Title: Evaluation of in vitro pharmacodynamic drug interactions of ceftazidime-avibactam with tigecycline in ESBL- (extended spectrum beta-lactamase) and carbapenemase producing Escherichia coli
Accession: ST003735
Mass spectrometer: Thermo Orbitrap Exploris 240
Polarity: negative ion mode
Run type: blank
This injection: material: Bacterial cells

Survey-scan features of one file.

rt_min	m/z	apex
19.73	107.0445	2.0e5
19.73	130.0412	2.0e5
19.73	131.0365	1.6e5
19.73	105.0459	1.3e5
19.73	147.0678	9.5e4
19.73	210.0787	9.4e4
19.73	144.0568	8.7e4
19.73	196.0630	7.1e4
19.73	228.0893	4.9e4
19.73	201.0784	4.0e4
19.73	266.1160	3.5e4
19.73	64.0193	2.8e4
19.75	121.0296	6.2e4
19.76	167.8369	3.9e5
19.77	73.0296	9.0e5
19.79	83.0252	1.5e6
19.79	109.0409	5.7e5
19.79	91.0303	5.3e5
19.79	107.0364	4.7e5
19.79	145.0522	3.3e5
19.79	92.0255	3.3e5
19.79	132.0569	3.0e5
19.79	66.0098	2.8e5
19.79	124.0518	2.6e5
19.79	120.0569	2.3e5
19.79	130.0412	2.3e5
19.79	90.0098	2.1e5
19.79	131.0365	2.1e5
19.79	67.0302	2.0e5
19.79	118.0412	1.9e5
19.79	133.0521	1.8e5
19.79	65.9986	1.6e5
19.79	105.0460	1.5e5
19.79	148.0518	1.5e5
19.79	122.0362	1.3e5
19.79	136.0518	1.3e5
19.79	123.0565	1.2e5
19.79	147.0678	1.1e5
19.79	150.0675	1.1e5
19.79	116.0256	1.0e5
19.79	134.0362	9.9e4
19.79	104.0256	9.8e4
19.79	138.0675	9.6e4
19.79	108.0205	9.2e4
19.79	134.0726	7.9e4
19.79	79.0302	7.4e4
19.79	144.0569	6.9e4
19.79	93.0095	6.6e4
19.79	149.0470	6.4e4
19.79	108.0568	6.0e4
19.79	81.0459	5.7e4
19.79	156.0569	4.8e4
19.79	161.0472	4.8e4
19.79	117.0208	4.7e4
19.79	94.0048	4.1e4
19.79	142.0413	3.7e4
19.79	125.0358	3.7e4
19.79	135.0678	3.6e4
19.79	135.0314	2.7e4
19.79	111.0566	2.7e4
19.81	61.9890	8.8e4
19.82	119.0171	3.3e5
19.83	171.0679	3.2e5
19.83	186.0788	2.3e5
19.83	163.0628	2.1e5
19.83	159.0679	2.0e5
19.83	213.0897	1.3e5
19.83	225.0896	1.2e5
19.83	173.0835	1.2e5
19.83	210.0788	1.1e5
19.83	121.0521	1.1e5
19.83	183.0678	8.8e4
19.83	200.0944	8.8e4
19.83	189.0784	8.7e4
19.83	212.0944	7.8e4
19.83	190.0737	7.8e4
19.83	216.0893	7.7e4
19.83	202.0737	7.6e4
19.83	162.0675	7.2e4
19.83	184.0631	6.9e4
19.83	185.0836	6.7e4
19.83	161.0835	6.3e4
19.83	237.0896	6.3e4
19.83	196.0631	6.1e4
19.83	239.1053	5.7e4
19.83	174.0786	5.0e4
19.83	243.1002	4.4e4
19.83	169.0522	4.2e4
19.83	191.0941	4.1e4
19.83	160.0518	4.1e4
19.83	224.0943	3.9e4
19.83	204.0893	3.8e4
19.83	242.1048	3.6e4
19.83	226.1100	2.9e4
19.83	201.0897	2.9e4
19.83	278.1161	2.8e4
19.83	170.0726	2.7e4
19.84	198.0787	1.3e5
19.84	187.0628	5.9e4
19.84	214.0737	5.7e4
19.84	205.0733	4.7e4
19.84	295.1826	3.2e4
19.85	61.9818	2.9e4
19.85	229.0845	2.9e4
19.87	73.0296	9.6e5
19.87	136.8634	4.3e4
19.87	293.1719	3.5e4
19.92	106.0414	4.2e5
19.92	136.8634	4.6e4
19.93	73.0296	9.8e5
